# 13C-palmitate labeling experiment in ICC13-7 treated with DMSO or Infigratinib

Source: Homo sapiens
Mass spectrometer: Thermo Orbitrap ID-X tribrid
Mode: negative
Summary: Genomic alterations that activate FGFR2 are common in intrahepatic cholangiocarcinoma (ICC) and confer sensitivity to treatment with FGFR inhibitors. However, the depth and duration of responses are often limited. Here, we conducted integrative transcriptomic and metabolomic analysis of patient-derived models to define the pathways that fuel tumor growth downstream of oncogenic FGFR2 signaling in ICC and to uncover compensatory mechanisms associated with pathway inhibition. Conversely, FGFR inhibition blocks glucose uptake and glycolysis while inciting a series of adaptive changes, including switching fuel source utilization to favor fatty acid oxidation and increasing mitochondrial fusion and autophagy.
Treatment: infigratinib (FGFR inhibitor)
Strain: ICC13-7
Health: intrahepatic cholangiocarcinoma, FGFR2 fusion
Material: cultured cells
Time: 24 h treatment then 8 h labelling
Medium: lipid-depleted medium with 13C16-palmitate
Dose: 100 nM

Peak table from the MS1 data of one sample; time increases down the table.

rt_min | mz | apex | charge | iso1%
29.73 | 212.075 | 7.8e5 | - | -
29.73 | 100.986 | 5.7e5 | - | -
29.73 | 156.943 | 1.9e5 | - | -
29.73 | 172.958 | 1.2e5 | - | -
29.74 | 116.929 | 2.3e5 | - | -
29.77 | 76.970 | 5.5e5 | - | -
29.77 | 105.000 | 1.6e5 | - | -
29.77 | 172.958 | 1.1e5 | - | -
29.79 | 175.043 | 3.3e5 | 1 | 6
29.79 | 144.975 | 1.3e5 | - | -
29.82 | 90.971 | 7.2e5 | - | -
29.82 | 194.906 | 1.9e5 | - | -
29.82 | 105.000 | 1.5e5 | - | -
29.82 | 172.958 | 1.0e5 | - | -
29.86 | 94.981 | 1.5e6 | - | -
29.88 | 175.043 | 7.9e5 | 1 | 0
29.88 | 100.986 | 5.5e5 | - | -
29.91 | 94.981 | 1.6e6 | - | -
29.91 | 76.970 | 5.8e5 | - | -
29.91 | 116.929 | 2.4e5 | - | -
29.91 | 156.943 | 2.0e5 | - | -
29.91 | 144.975 | 1.3e5 | - | -
29.95 | 94.981 | 1.5e6 | - | -
29.95 | 100.986 | 5.0e5 | - | -
29.97 | 116.929 | 2.2e5 | - | -
29.97 | 194.906 | 1.9e5 | 1 | 0
30.00 | 175.043 | 7.5e5 | 1 | 0
30.01 | 144.975 | 1.3e5 | - | -
30.01 | 194.906 | 1.1e5 | - | -
30.01 | 172.958 | 1.1e5 | - | -
30.04 | 175.043 | 7.7e5 | 1 | 0
30.06 | 175.043 | 3.3e5 | - | -
30.06 | 156.943 | 1.9e5 | - | -
30.06 | 100.986 | 1.8e5 | - | -
30.09 | 175.043 | 7.5e5 | - | -
30.09 | 90.971 | 7.1e5 | - | -
30.09 | 144.975 | 1.1e5 | 1 | 3
30.10 | 144.975 | 1.3e5 | 1 | 3
30.13 | 94.981 | 1.5e6 | - | -
30.13 | 100.986 | 5.1e5 | - | -
30.15 | 175.043 | 3.3e5 | 1 | 0
30.18 | 212.075 | 7.6e5 | - | -
30.18 | 90.971 | 7.3e5 | - | -
30.18 | 116.929 | 2.3e5 | - | -
30.19 | 194.906 | 1.8e5 | - | -
30.19 | 172.958 | 1.1e5 | - | -
30.23 | 94.981 | 1.5e6 | - | -
30.23 | 175.043 | 7.6e5 | 1 | 0
30.23 | 76.970 | 5.3e5 | - | -
30.24 | 144.975 | 1.3e5 | - | -
30.24 | 116.929 | 1.0e5 | - | -
30.27 | 90.971 | 7.2e5 | - | -
30.29 | 100.986 | 5.2e5 | - | -
30.29 | 175.043 | 3.4e5 | - | -
30.29 | 144.975 | 1.2e5 | - | -
30.32 | 94.981 | 1.5e6 | - | -
30.32 | 105.000 | 1.5e5 | - | -
30.32 | 78.959 | 9.0e4 | - | -
30.33 | 194.906 | 1.1e5 | - | -
30.36 | 175.043 | 7.9e5 | 1 | 0
30.36 | 90.971 | 7.3e5 | - | -
30.36 | 100.986 | 5.3e5 | 1 | 0
30.36 | 116.929 | 2.4e5 | 1 | 1
30.36 | 105.000 | 1.6e5 | - | -
30.38 | 172.958 | 1.1e5 | - | -
30.41 | 94.981 | 1.5e6 | - | -
30.41 | 90.971 | 7.5e5 | - | -
30.41 | 100.986 | 5.2e5 | 1 | 0
30.41 | 116.929 | 2.2e5 | 1 | 1
30.42 | 175.043 | 3.4e5 | 1 | 0
30.42 | 144.975 | 1.2e5 | - | -
30.42 | 194.906 | 1.1e5 | - | -
30.45 | 94.981 | 1.5e6 | - | -
30.45 | 76.970 | 5.4e5 | - | -
30.45 | 156.943 | 2.0e5 | - | -
30.47 | 194.906 | 1.8e5 | - | -
30.47 | 144.975 | 1.2e5 | - | -
30.50 | 94.981 | 1.5e6 | - | -
30.50 | 90.971 | 7.7e5 | - | -
30.50 | 100.986 | 5.0e5 | - | -
30.51 | 116.929 | 2.2e5 | - | -
30.51 | 100.986 | 1.8e5 | - | -
30.56 | 100.986 | 4.9e5 | - | -
30.56 | 194.906 | 1.9e5 | - | -
30.56 | 144.975 | 1.2e5 | - | -
30.59 | 94.981 | 1.5e6 | - | -
30.59 | 90.971 | 7.8e5 | - | -
30.59 | 156.943 | 1.9e5 | - | -
30.60 | 116.928 | 9.7e4 | - | -
30.65 | 100.986 | 1.8e5 | - | -
30.68 | 94.981 | 1.5e6 | - | -
30.68 | 172.958 | 1.1e5 | - | -
30.68 | 144.975 | 1.0e5 | - | -
30.69 | 116.929 | 2.2e5 | - | -
30.69 | 100.986 | 1.7e5 | - | -
30.72 | 194.906 | 1.7e5 | - | -
30.72 | 105.000 | 1.6e5 | - | -
30.74 | 175.043 | 8.2e5 | 1 | 2
30.74 | 100.986 | 4.8e5 | - | -
30.77 | 90.971 | 7.7e5 | - | -
30.77 | 212.075 | 7.3e5 | - | -
30.77 | 116.929 | 2.4e5 | - | -
30.78 | 100.986 | 1.7e5 | - | -
30.78 | 144.975 | 1.2e5 | - | -
30.78 | 134.961 | 8.1e4 | - | -
30.82 | 175.043 | 8.5e5 | 1 | 3
30.82 | 90.971 | 8.3e5 | - | -
30.82 | 76.970 | 5.5e5 | - | -
30.82 | 100.986 | 4.9e5 | - | -
30.82 | 156.943 | 2.0e5 | - | -
30.82 | 105.000 | 1.4e5 | - | -
30.83 | 175.043 | 3.6e5 | 1 | 6
30.86 | 94.981 | 1.4e6 | - | -
30.86 | 100.986 | 4.7e5 | - | -
30.86 | 116.929 | 2.0e5 | - | -
30.91 | 94.981 | 1.5e6 | - | -
30.91 | 175.043 | 8.5e5 | - | -
30.91 | 156.943 | 2.0e5 | 1 | 2
30.91 | 194.906 | 1.8e5 | - | -
30.91 | 172.958 | 1.0e5 | - | -
30.92 | 116.929 | 2.1e5 | - | -
30.97 | 144.975 | 1.2e5 | - | -
31.00 | 105.000 | 1.6e5 | - | -
31.01 | 194.906 | 1.7e5 | - | -
31.01 | 156.943 | 8.6e4 | - | -
31.04 | 90.971 | 8.1e5 | - | -
31.04 | 116.929 | 2.2e5 | - | -
31.04 | 105.000 | 1.4e5 | - | -
31.06 | 100.986 | 4.4e5 | - | -
31.06 | 175.043 | 3.7e5 | 1 | 6
31.06 | 144.975 | 1.2e5 | - | -
31.09 | 94.981 | 1.5e6 | - | -
31.09 | 175.043 | 8.0e5 | 1 | 6
31.09 | 76.970 | 5.1e5 | - | -
31.10 | 156.943 | 2.0e5 | 1 | 1
31.13 | 175.043 | 8.5e5 | 1 | 6
31.13 | 100.986 | 4.3e5 | - | -
31.13 | 116.929 | 2.2e5 | - | -
31.13 | 194.906 | 1.7e5 | - | -
31.13 | 172.958 | 1.2e5 | - | -
31.15 | 156.943 | 8.3e4 | - | -
31.18 | 94.981 | 1.5e6 | - | -
31.18 | 90.971 | 8.1e5 | - | -
31.18 | 100.986 | 1.7e5 | - | -
31.18 | 144.975 | 1.1e5 | - | -
31.19 | 175.043 | 3.6e5 | 1 | 6
31.19 | 156.943 | 2.1e5 | - | -
31.19 | 105.000 | 1.4e5 | - | -
31.22 | 76.970 | 5.2e5 | - | -
31.24 | 175.043 | 8.5e5 | 1 | 3
31.24 | 194.906 | 1.6e5 | - | -
31.24 | 172.958 | 1.1e5 | - | -
31.27 | 94.981 | 1.4e6 | - | -
31.27 | 90.971 | 8.1e5 | - | -
31.27 | 100.986 | 4.4e5 | - | -
31.28 | 116.929 | 2.2e5 | - | -
31.28 | 194.906 | 1.1e5 | - | -
31.33 | 144.975 | 1.1e5 | - | -
31.36 | 94.981 | 1.4e6 | - | -
31.36 | 175.043 | 8.5e5 | - | -
31.36 | 90.971 | 8.2e5 | - | -
31.36 | 194.906 | 1.7e5 | - | -
31.36 | 105.000 | 1.4e5 | - | -
31.36 | 144.975 | 8.3e4 | - | -
31.37 | 175.043 | 3.6e5 | - | -
31.37 | 156.943 | 2.0e5 | - | -
31.40 | 94.981 | 1.4e6 | - | -
31.40 | 100.986 | 4.4e5 | - | -
31.40 | 116.929 | 2.0e5 | - | -
31.40 | 105.000 | 1.6e5 | - | -
31.42 | 175.043 | 3.6e5 | - | -
31.42 | 100.986 | 1.6e5 | - | -
31.45 | 94.981 | 1.4e6 | - | -
31.45 | 76.970 | 5.0e5 | - | -
31.45 | 116.929 | 2.1e5 | - | -
31.46 | 175.043 | 8.4e5 | - | -
31.46 | 100.986 | 4.4e5 | - | -
31.46 | 144.975 | 1.1e5 | - | -
31.50 | 90.971 | 8.2e5 | - | -
31.51 | 175.043 | 3.6e5 | 1 | 14
31.54 | 90.971 | 8.5e5 | - | -
31.54 | 76.970 | 5.1e5 | - | -
31.56 | 175.043 | 8.7e5 | 1 | 6
31.56 | 116.929 | 2.2e5 | - | -
31.56 | 156.943 | 2.1e5 | - | -
31.56 | 144.975 | 1.1e5 | - | -
31.56 | 172.958 | 1.1e5 | - | -
31.59 | 94.981 | 1.4e6 | - | -
31.60 | 100.986 | 4.5e5 | - | -
31.65 | 175.043 | 3.5e5 | - | -
31.65 | 144.975 | 1.2e5 | - | -
31.68 | 94.981 | 1.4e6 | - | -
31.68 | 175.043 | 8.3e5 | - | -
31.68 | 100.986 | 4.2e5 | - | -
31.69 | 156.943 | 2.1e5 | - | -
31.69 | 194.906 | 1.8e5 | - | -
31.69 | 144.975 | 1.1e5 | - | -
31.69 | 172.958 | 9.8e4 | - | -
31.69 | 134.961 | 8.1e4 | - | -
31.72 | 175.043 | 8.2e5 | - | -
31.72 | 76.970 | 5.1e5 | - | -
31.72 | 100.986 | 4.6e5 | - | -
31.72 | 116.929 | 2.1e5 | - | -
31.72 | 105.000 | 1.4e5 | - | -
31.74 | 100.986 | 1.7e5 | - | -
31.74 | 194.906 | 1.1e5 | - | -
31.77 | 94.981 | 1.3e6 | - | -
31.77 | 116.929 | 1.9e5 | - | -
31.78 | 100.986 | 4.6e5 | - | -
31.78 | 144.975 | 1.1e5 | - | -
31.78 | 116.929 | 9.1e4 | - | -
31.81 | 175.043 | 8.5e5 | - | -
31.81 | 76.970 | 4.9e5 | - | -
31.83 | 194.906 | 1.6e5 | - | -
31.83 | 116.928 | 9.1e4 | - | -
31.86 | 90.971 | 8.9e5 | - | -
31.87 | 100.986 | 4.4e5 | - | -
31.87 | 175.043 | 3.5e5 | - | -
31.87 | 156.943 | 2.1e5 | - | -
31.87 | 144.975 | 1.1e5 | - | -
31.87 | 194.906 | 9.9e4 | - | -
31.90 | 212.075 | 7.6e5 | - | -
31.90 | 76.970 | 5.0e5 | - | -
31.92 | 116.929 | 2.1e5 | - | -
31.92 | 144.975 | 1.1e5 | - | -
31.95 | 94.981 | 1.4e6 | - | -
31.95 | 100.986 | 4.4e5 | - | -
31.95 | 172.958 | 9.6e4 | - | -
31.96 | 175.043 | 3.5e5 | 1 | 14
31.96 | 100.986 | 1.7e5 | - | -
31.99 | 90.971 | 8.4e5 | - | -
31.99 | 175.043 | 8.1e5 | 1 | 6
31.99 | 212.075 | 6.8e5 | - | -
31.99 | 105.000 | 1.4e5 | - | -
32.01 | 175.043 | 3.5e5 | 1 | 6
32.01 | 100.986 | 1.7e5 | - | -
32.01 | 144.975 | 1.1e5 | - | -
32.01 | 194.906 | 1.0e5 | - | -
32.01 | 156.943 | 9.3e4 | - | -
32.01 | 134.961 | 9.1e4 | 1 | 0
32.01 | 116.928 | 9.1e4 | - | -
32.04 | 100.986 | 4.2e5 | - | -
32.04 | 116.929 | 1.9e5 | - | -
32.04 | 156.943 | 1.8e5 | - | -
32.04 | 194.906 | 1.4e5 | - | -
32.09 | 100.986 | 1.3e5 | - | -
32.18 | 212.075 | 4.2e5 | - | -
32.18 | 90.971 | 1.8e5 | - | -
32.19 | 100.986 | 1.1e5 | - | -
32.27 | 202.079 | 8.6e4 | - | -
32.31 | 94.981 | 3.4e5 | - | -
32.31 | 90.971 | 1.8e5 | - | -
32.31 | 100.986 | 8.8e4 | - | -
32.36 | 100.986 | 1.1e5 | - | -
32.40 | 202.079 | 9.3e4 | - | -
32.42 | 100.986 | 1.3e5 | - | -
32.45 | 100.986 | 3.3e5 | - | -
32.45 | 76.970 | 2.0e5 | - | -
32.45 | 188.939 | 9.4e4 | 1 | 2
32.46 | 175.043 | 2.4e5 | 1 | 4
32.49 | 94.981 | 5.5e5 | - | -
32.49 | 100.986 | 2.9e5 | 1 | 0
32.51 | 100.986 | 1.4e5 | 1 | 0
32.51 | 156.943 | 9.7e4 | - | -
32.54 | 76.970 | 2.4e5 | - | -
32.60 | 100.986 | 2.5e5 | 1 | 1
32.63 | 175.043 | 3.3e5 | 1 | 5
32.63 | 233.166 | 9.8e4 | - | -
32.68 | 76.970 | 3.7e5 | - | -
32.69 | 100.986 | 1.5e5 | 1 | 2
32.69 | 175.043 | 1.3e5 | 1 | 14
32.72 | 94.981 | 7.8e5 | - | -
32.74 | 100.986 | 3.1e5 | 1 | 1
32.77 | 76.988 | 8.8e5 | 1 | 1
32.77 | 80.965 | 4.5e5 | - | -
32.77 | 98.025 | 4.3e5 | 1 | 6
32.77 | 75.009 | 1.1e5 | - | -
32.81 | 94.981 | 8.6e5 | - | -
32.81 | 80.965 | 5.0e5 | - | -
32.81 | 175.043 | 3.1e5 | - | -
32.81 | 156.943 | 1.2e5 | - | -
32.81 | 85.004 | 1.2e5 | - | -
32.81 | 79.957 | 8.6e4 | - | -
32.86 | 76.988 | 8.5e5 | - | -
32.86 | 76.970 | 3.9e5 | - | -
32.86 | 156.943 | 1.2e5 | - | -
32.86 | 178.903 | 8.8e4 | 1 | 4
32.90 | 116.929 | 1.1e6 | - | -
32.90 | 90.971 | 5.2e5 | - | -
32.90 | 175.043 | 2.5e5 | - | -
32.90 | 161.914 | 1.1e5 | - | -
32.92 | 116.928 | 4.2e5 | - | -
32.95 | 100.986 | 2.2e5 | - | -
32.95 | 105.989 | 1.1e5 | - | -
32.95 | 117.929 | 1.1e5 | 1 | 7
32.95 | 194.906 | 9.9e4 | - | -
33.08 | 202.079 | 1.1e5 | - | -
33.31 | 202.079 | 1.1e5 | - | -
33.64 | 202.079 | 1.1e5 | - | -
33.95 | 202.079 | 1.1e5 | - | -
34.04 | 202.079 | 1.1e5 | - | -
34.49 | 202.079 | 1.1e5 | - | -
34.66 | 202.079 | 1.1e5 | - | -
34.99 | 202.079 | 1.1e5 | - | -
35.11 | 202.079 | 1.1e5 | - | -
35.62 | 202.079 | 1.1e5 | - | -
35.85 | 202.079 | 1.1e5 | - | -
36.28 | 202.079 | 1.1e5 | - | -
36.66 | 202.079 | 1.1e5 | - | -
37.00 | 202.079 | 1.1e5 | - | -
37.29 | 202.079 | 1.1e5 | - | -
37.47 | 202.079 | 1.1e5 | - | -
37.92 | 202.079 | 1.1e5 | - | -
38.37 | 202.079 | 1.1e5 | - | -
38.73 | 202.079 | 1.1e5 | - | -
38.91 | 202.079 | 1.1e5 | - | -
39.05 | 202.079 | 1.1e5 | - | -
39.27 | 202.079 | 1.1e5 | - | -
39.63 | 202.079 | 1.1e5 | - | -
39.80 | 202.079 | 1.1e5 | - | -
40.04 | 202.079 | 1.1e5 | - | -
40.31 | 202.079 | 1.1e5 | - | -
40.40 | 202.079 | 1.1e5 | - | -
40.76 | 202.079 | 1.1e5 | - | -
40.99 | 202.079 | 1.1e5 | - | -
41.26 | 202.079 | 1.1e5 | - | -
41.42 | 202.079 | 1.1e5 | - | -
41.62 | 202.079 | 1.1e5 | - | -
41.80 | 202.079 | 1.1e5 | - | -
42.25 | 202.079 | 1.1e5 | - | -
42.42 | 202.079 | 1.1e5 | - | -
42.60 | 202.079 | 1.1e5 | - | -
42.97 | 202.079 | 1.1e5 | - | -
43.15 | 202.079 | 1.1e5 | - | -
43.42 | 202.079 | 1.1e5 | - | -
43.60 | 202.079 | 1.1e5 | - | -
44.01 | 202.079 | 1.1e5 | - | -
44.14 | 202.079 | 1.1e5 | - | -
44.36 | 202.079 | 3.2e5 | - | -
44.60 | 202.079 | 9.7e4 | - | -
